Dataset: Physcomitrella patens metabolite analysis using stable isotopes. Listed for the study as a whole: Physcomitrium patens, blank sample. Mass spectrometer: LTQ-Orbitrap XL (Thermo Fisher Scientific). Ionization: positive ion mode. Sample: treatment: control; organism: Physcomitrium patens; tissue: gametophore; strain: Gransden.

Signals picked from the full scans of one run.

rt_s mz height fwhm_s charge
18 110.020 1.6e5 10 -
20 158.003 3.3e5 18 -
20 171.149 1.5e5 23 -
26 158.961 3.5e5 38 -
26 186.956 3.1e5 36 -
28 110.020 1.4e5 15 -
28 195.088 1.3e5 28 -
36 158.003 3.2e5 13 -
38 171.149 1.5e5 13 -
38 110.020 1.5e5 20 -
56 199.988 1.6e5 87 -
61 158.961 3.2e5 82 -
61 158.003 3.1e5 23 -
69 182.985 2.2e5 26 -
87 158.003 3.1e5 49 -
87 182.985 2.2e5 44 -
87 171.149 1.6e5 64 -
92 186.956 2.7e5 23 -
112 186.956 2.2e5 34 -
115 171.149 1.6e5 41 -
133 158.003 2.5e5 59 -
136 158.961 1.7e5 13 -
154 182.985 2.0e5 44 -
156 171.149 1.6e5 83 -
200 158.003 1.6e5 16 -
213 141.959 1.3e5 29 -
221 158.003 1.4e5 37 -
240 232.980 1.5e5 207 1
247 141.959 1.5e5 50 -
255 171.149 1.3e5 18 -
274 195.088 1.7e5 265 -
276 141.959 1.7e5 14 -
283 286.959 1.8e5 17 -
284 187.082 1.8e5 27 1
284 152.032 1.6e5 19 -
284 498.906 1.5e5 14 1
285 200.973 8.0e5 17 1
285 157.015 5.3e5 19 1
285 218.984 5.3e5 17 -
285 268.948 4.1e5 15 -
285 123.040 3.4e5 19 1
285 192.062 2.5e5 17 1
285 170.066 2.3e5 19 -
285 182.962 1.9e5 17 -
285 400.939 1.7e5 15 -
285 269.995 1.6e5 17 1
285 305.960 1.6e5 17 -
285 270.946 1.4e5 17 1
285 269.949 1.4e5 17 -
285 134.996 1.4e5 19 -
287 423.955 8.8e5 15 -
287 309.975 6.1e5 17 -
287 187.056 5.9e5 6 -
287 235.180 5.6e5 18 -
287 129.020 5.2e5 19 1
287 425.952 5.2e5 15 1
287 424.956 4.4e5 15 -
287 283.026 4.3e5 12 1
287 337.969 4.1e5 15 1
287 382.928 3.2e5 17 1
287 170.047 2.9e5 12 1
287 174.025 2.6e5 20 1
287 311.972 2.5e5 15 1
287 151.039 2.4e5 14 -
287 146.030 2.4e5 12 -
287 125.986 2.2e5 22 -
287 410.923 2.0e5 17 -
287 496.909 1.8e5 15 -
287 285.940 1.5e5 19 -
287 269.011 1.5e5 15 -
289 267.929 5.6e5 21 1
289 151.038 5.4e5 13 -
289 308.955 4.2e5 21 1
289 281.944 3.7e5 21 1
289 170.041 2.4e5 24 -
289 310.975 2.3e5 15 -
289 239.967 2.2e5 19 -
289 349.919 1.9e5 21 1
289 220.981 1.5e5 17 -
290 132.998 9.1e5 22 -
290 105.003 5.1e5 20 1
290 114.988 5.1e5 19 1
290 240.917 2.8e5 19 -
290 167.013 2.2e5 22 -
290 219.984 1.5e5 17 -
292 242.914 1.3e5 22 -
293 244.166 5.7e5 25 1
293 283.941 2.5e5 21 1
293 151.040 1.6e5 19 -
295 151.031 1.5e5 22 -
297 152.038 8.0e5 8 -
297 153.948 6.1e5 17 -
297 151.041 1.3e5 7 -
298 194.975 6.7e5 25 -
298 208.990 1.4e5 14 -
298 152.951 1.3e5 22 -
300 126.937 1.7e5 23 -
305 182.985 2.2e5 21 1
305 141.959 2.1e5 21 1
312 130.086 2.4e5 8 -
